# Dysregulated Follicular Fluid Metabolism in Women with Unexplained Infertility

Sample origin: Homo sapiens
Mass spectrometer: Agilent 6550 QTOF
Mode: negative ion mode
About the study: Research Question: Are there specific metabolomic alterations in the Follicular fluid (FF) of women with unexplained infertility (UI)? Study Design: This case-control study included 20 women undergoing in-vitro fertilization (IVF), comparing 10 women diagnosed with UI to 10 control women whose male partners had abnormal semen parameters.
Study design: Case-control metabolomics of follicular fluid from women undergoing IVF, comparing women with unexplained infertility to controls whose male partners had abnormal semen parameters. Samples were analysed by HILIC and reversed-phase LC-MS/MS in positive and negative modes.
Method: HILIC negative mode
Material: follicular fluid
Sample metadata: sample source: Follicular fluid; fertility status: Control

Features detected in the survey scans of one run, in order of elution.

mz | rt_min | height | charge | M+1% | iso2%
273.0181 | 9.44 | 4.9e2 | - | - | -
245.0926 | 9.44 | 2.9e2 | - | - | -
236.9896 | 9.46 | 6.8e2 | - | - | -
209.0029 | 9.46 | 6.2e2 | - | - | -
289.0105 | 9.46 | 4.8e2 | - | - | -
154.9917 | 9.47 | 1.0e3 | - | - | -
140.9930 | 9.47 | 4.6e2 | - | - | -
208.9845 | 9.49 | 6.4e2 | - | - | -
356.9761 | 9.49 | 3.4e2 | - | - | -
292.9223 | 9.52 | 7.2e2 | - | - | -
323.0114 | 9.52 | 6.8e2 | - | - | -
632.2025 | 9.52 | 6.0e2 | - | - | -
254.0450 | 9.52 | 5.4e2 | - | - | -
321.0224 | 9.52 | 3.7e2 | - | - | -
177.0204 | 9.54 | 8.3e2 | - | - | -
116.9278 | 9.54 | 4.3e2 | - | - | -
276.9918 | 9.56 | 6.4e2 | - | - | -
153.0180 | 9.56 | 5.4e2 | - | - | -
303.0059 | 9.56 | 2.6e2 | - | - | -
317.0949 | 9.59 | 7.0e2 | - | - | -
242.9885 | 9.59 | 5.1e2 | - | - | -
188.0712 | 9.59 | 4.1e2 | - | - | -
300.0383 | 9.61 | 7.1e2 | - | - | -
289.0005 | 9.61 | 5.0e2 | - | - | -
118.0256 | 9.61 | 4.1e2 | - | - | -
300.9917 | 9.61 | 3.7e2 | - | - | -
191.0186 | 9.63 | 8.3e2 | - | - | -
247.0198 | 9.63 | 7.7e2 | - | - | -
222.9976 | 9.63 | 5.6e2 | - | - | -
305.0244 | 9.63 | 5.5e2 | - | - | -
210.9994 | 9.63 | 4.9e2 | - | - | -
267.0112 | 9.64 | 6.5e2 | - | - | -
129.0197 | 9.64 | 6.4e2 | - | - | -
176.0432 | 9.64 | 6.3e2 | - | - | -
171.0186 | 9.64 | 5.2e2 | - | - | -
276.9866 | 9.64 | 4.9e2 | - | - | -
274.9948 | 9.64 | 3.4e2 | - | - | -
162.9978 | 9.66 | 1.2e3 | - | - | -
125.0233 | 9.66 | 8.9e2 | - | - | -
209.0292 | 9.66 | 8.5e2 | - | - | -
